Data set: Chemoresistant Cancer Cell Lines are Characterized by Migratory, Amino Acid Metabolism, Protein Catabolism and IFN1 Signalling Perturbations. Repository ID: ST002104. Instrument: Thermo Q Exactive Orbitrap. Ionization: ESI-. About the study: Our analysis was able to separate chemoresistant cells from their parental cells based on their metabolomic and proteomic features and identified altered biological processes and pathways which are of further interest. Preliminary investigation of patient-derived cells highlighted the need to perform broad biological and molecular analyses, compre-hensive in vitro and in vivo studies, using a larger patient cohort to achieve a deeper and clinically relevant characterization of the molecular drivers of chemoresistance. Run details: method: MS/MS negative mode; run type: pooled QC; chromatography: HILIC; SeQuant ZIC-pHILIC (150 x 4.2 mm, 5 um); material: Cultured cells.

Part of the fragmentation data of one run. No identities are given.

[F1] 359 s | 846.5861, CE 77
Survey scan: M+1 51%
{71.014, 38},{78.959, 999},{92.067, 67},{96.970, 37},{125.001, 158},{152.995, 68},{179.011, 30},{281.248, 625},{282.251, 103},{283.264, 36}

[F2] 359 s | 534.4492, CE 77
{66.959, 247},{82.954, 999},{92.064, 74},{92.070, 70},{132.868, 130},{134.865, 440},{136.863, 378},{138.860, 68},{236.757, 32}

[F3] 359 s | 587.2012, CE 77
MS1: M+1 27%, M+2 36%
{92.064, 96},{92.070, 129},{114.936, 125},{116.934, 66},{132.867, 141},{134.865, 999},{205.865, 54},{242.895, 49},{496.219, 61},{506.481, 53}

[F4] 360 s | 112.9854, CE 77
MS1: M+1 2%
{68.996, 999},{112.986, 34}

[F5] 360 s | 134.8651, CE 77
{92.066, 6},{134.865, 999}

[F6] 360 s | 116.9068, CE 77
{73.029, 96},{89.945, 57},{99.926, 999},{100.926, 132}

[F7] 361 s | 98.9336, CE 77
{50.011, 6},{53.989, 6},{60.993, 75},{80.923, 91},{82.954, 10},{91.939, 15},{92.067, 16},{98.934, 999}

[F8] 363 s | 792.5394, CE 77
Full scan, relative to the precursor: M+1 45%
{71.014, 42},{78.959, 999},{92.067, 145},{125.000, 36},{125.843, 32},{212.203, 35},{227.200, 75},{253.217, 89},{255.233, 142},{281.248, 44},{304.260, 32},{560.630, 41}

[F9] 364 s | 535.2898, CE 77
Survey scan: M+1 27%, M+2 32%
{66.959, 213},{82.954, 999},{84.951, 36},{92.067, 183},{132.868, 113},{134.865, 370},{136.863, 353},{138.860, 62}

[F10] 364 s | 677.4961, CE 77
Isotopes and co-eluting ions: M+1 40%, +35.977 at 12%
{79.957, 236},{83.050, 169},{92.066, 999},{203.771, 154},{239.021, 129}

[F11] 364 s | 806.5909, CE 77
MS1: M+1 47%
{71.014, 53},{78.959, 999},{79.957, 123},{93.034, 44},{212.761, 30},{253.217, 34},{255.232, 115},{281.248, 107},{353.048, 102},{405.277, 40},{555.695, 35},{752.922, 37}

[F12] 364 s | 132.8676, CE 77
{92.066, 10},{114.156, 5},{114.859, 6},{132.868, 999}

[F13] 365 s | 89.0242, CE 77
{57.934, 30},{71.014, 44},{89.024, 999}

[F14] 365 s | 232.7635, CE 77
{132.868, 696},{134.865, 999}

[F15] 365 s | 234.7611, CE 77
{132.868, 165},{134.865, 999},{136.863, 458}

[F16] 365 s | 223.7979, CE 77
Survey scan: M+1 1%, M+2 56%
{123.902, 999},{125.899, 976},{127.897, 48},{134.865, 42},{223.798, 84}

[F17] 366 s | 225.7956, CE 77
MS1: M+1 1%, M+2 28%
{123.902, 252},{125.900, 999},{127.897, 233},{225.796, 56}

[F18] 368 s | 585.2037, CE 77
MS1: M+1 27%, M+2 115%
{53.003, 46},{56.971, 46},{64.094, 42},{78.959, 213},{92.067, 278},{114.936, 299},{116.934, 290},{125.899, 71},{132.868, 999},{134.865, 110},{203.869, 57},{205.866, 122},{214.832, 110},{267.953, 50},{356.935, 55},{399.991, 53},{458.370, 52}

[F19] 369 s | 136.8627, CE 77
{82.072, 5},{96.936, 10},{131.919, 5},{136.863, 999}

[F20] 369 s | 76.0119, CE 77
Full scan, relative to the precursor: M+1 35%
{75.009, 999}

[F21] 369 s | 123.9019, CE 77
{121.887, 6},{123.902, 999}

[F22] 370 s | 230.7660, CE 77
{132.868, 999},{134.865, 42}

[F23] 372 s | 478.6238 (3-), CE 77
{107.932, 55},{114.936, 999},{115.940, 54},{116.934, 625},{117.938, 53},{123.902, 99},{125.899, 92},{127.897, 61},{130.931, 53},{196.864, 109},{198.862, 55},{203.868, 145},{205.867, 98},{207.866, 74},{212.833, 106},{214.832, 179},{216.830, 77},{281.248, 76},{285.796, 65},{287.794, 63},{292.802, 65},{643.736, 57}

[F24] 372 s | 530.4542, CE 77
{92.066, 125},{132.868, 705},{134.865, 999},{136.863, 269},{232.762, 76},{234.761, 39},{400.347, 36}

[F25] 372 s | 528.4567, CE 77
{59.916, 31},{92.065, 143},{92.071, 75},{132.868, 999},{134.865, 839},{136.863, 82},{214.083, 31},{230.767, 32},{232.763, 70},{415.765, 31},{461.454, 32}

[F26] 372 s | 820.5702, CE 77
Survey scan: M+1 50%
{71.014, 38},{78.959, 999},{92.065, 38},{125.001, 122},{152.995, 52},{255.233, 239},{256.236, 35},{281.248, 270},{282.251, 40}

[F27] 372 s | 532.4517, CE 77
{92.064, 82},{92.070, 101},{107.108, 40},{130.047, 37},{132.867, 338},{134.865, 999},{136.862, 401},{234.760, 48},{436.039, 37}

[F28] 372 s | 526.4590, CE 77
{132.868, 999},{134.865, 338},{188.212, 39},{255.189, 35}

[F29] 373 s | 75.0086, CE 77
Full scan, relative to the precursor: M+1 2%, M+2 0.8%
{52.159, 118},{53.282, 124},{53.520, 99},{57.800, 111},{59.252, 99},{75.009, 999}

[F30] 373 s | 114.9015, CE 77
{68.996, 33},{69.999, 19},{114.901, 999}

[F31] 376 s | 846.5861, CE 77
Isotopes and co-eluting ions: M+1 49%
{71.014, 39},{78.959, 999},{92.069, 56},{114.936, 44},{125.001, 153},{152.995, 60},{281.248, 576},{282.252, 105}

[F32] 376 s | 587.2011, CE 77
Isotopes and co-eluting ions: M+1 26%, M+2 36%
{87.123, 31},{92.066, 236},{114.936, 75},{116.934, 70},{132.867, 142},{134.865, 999},{205.865, 36},{502.388, 33}

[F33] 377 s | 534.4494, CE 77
{66.959, 218},{82.954, 999},{132.867, 45},{134.865, 172},{136.863, 123}

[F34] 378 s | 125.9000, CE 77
{66.944, 5},{92.068, 12},{120.071, 5},{125.900, 999}

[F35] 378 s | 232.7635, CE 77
{132.868, 746},{134.865, 999}

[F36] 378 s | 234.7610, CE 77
{132.868, 186},{134.865, 999},{136.863, 484}

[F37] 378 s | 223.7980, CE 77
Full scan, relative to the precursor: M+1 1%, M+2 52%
{123.902, 979},{125.900, 999},{127.897, 56},{134.865, 40},{223.798, 71}

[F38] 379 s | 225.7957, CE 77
{123.902, 243},{125.900, 999},{127.897, 223},{225.795, 52}

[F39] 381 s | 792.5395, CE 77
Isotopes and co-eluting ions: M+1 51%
{71.014, 40},{78.959, 999},{92.063, 74},{92.069, 185},{125.001, 110},{227.201, 64},{253.216, 190},{255.232, 140},{281.248, 36}

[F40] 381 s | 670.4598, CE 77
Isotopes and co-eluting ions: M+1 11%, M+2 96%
{83.876, 111},{114.936, 999},{116.934, 288},{123.902, 149},{203.869, 166},{205.867, 270},{212.834, 130},{359.794, 118},{507.425, 129},{546.678, 118},{638.925, 144},{651.855, 134}

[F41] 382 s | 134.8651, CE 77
{87.065, 5},{92.067, 7},{134.865, 999}

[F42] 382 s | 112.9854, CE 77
{68.996, 999}

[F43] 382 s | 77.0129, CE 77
{56.718, 227},{59.967, 490},{65.780, 271},{67.381, 300},{72.618, 310},{77.013, 999}

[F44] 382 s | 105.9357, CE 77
{55.264, 11},{56.154, 11},{93.612, 11},{105.936, 999}

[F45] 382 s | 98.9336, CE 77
{60.993, 68},{62.930, 6},{80.923, 70},{82.954, 10},{91.939, 17},{96.918, 7},{98.934, 999}

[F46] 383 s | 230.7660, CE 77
{132.868, 999},{134.865, 33}

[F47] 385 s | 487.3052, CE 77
{92.065, 72},{92.071, 34},{114.936, 999},{116.934, 243},{123.902, 216},{125.899, 60},{203.868, 241},{205.867, 103},{212.834, 72},{214.832, 57},{292.802, 42},{294.800, 46},{301.767, 75}

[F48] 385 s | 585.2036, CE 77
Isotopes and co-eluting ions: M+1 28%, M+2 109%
{78.959, 92},{79.957, 32},{92.064, 45},{92.070, 93},{114.936, 183},{116.934, 192},{125.900, 41},{132.868, 999},{134.865, 47},{205.867, 67},{207.863, 31},{216.829, 31}

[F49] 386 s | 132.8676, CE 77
{102.902, 8},{132.868, 999}

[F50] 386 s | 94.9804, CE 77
{59.967, 32},{75.962, 63},{76.970, 999},{77.969, 48},{94.980, 456}

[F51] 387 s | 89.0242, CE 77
{71.014, 32},{89.024, 999}

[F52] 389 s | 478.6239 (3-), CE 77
{114.936, 999},{116.934, 787},{117.937, 68},{123.902, 239},{125.900, 164},{130.931, 96},{150.841, 49},{201.972, 52},{203.868, 100},{205.867, 85},{207.864, 71},{212.834, 159},{214.833, 407},{216.830, 78},{281.247, 178},{283.263, 78},{292.801, 51},{386.216, 53},{557.632, 72},{945.662, 67},{1128.534, 58},{1139.211, 68}

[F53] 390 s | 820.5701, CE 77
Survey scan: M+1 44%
{78.959, 999},{92.065, 36},{125.001, 119},{152.995, 49},{255.232, 244},{256.236, 51},{281.248, 263},{282.252, 58}

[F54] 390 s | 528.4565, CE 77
{56.915, 77},{92.070, 368},{132.868, 999},{133.845, 89},{134.865, 839},{136.863, 161},{232.763, 198},{343.302, 112}

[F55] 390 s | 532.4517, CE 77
{66.009, 80},{92.065, 514},{92.071, 212},{132.867, 395},{134.865, 999},{136.863, 524},{155.051, 85}

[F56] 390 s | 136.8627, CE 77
{62.002, 5},{90.890, 5},{96.935, 7},{136.863, 999}

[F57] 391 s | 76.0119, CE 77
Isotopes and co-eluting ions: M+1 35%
{65.432, 844},{74.032, 999}

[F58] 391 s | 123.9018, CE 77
{108.022, 7},{123.902, 999}

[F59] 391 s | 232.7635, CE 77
{132.868, 758},{134.865, 999}

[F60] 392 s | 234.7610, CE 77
{132.868, 193},{134.865, 999},{136.863, 476}
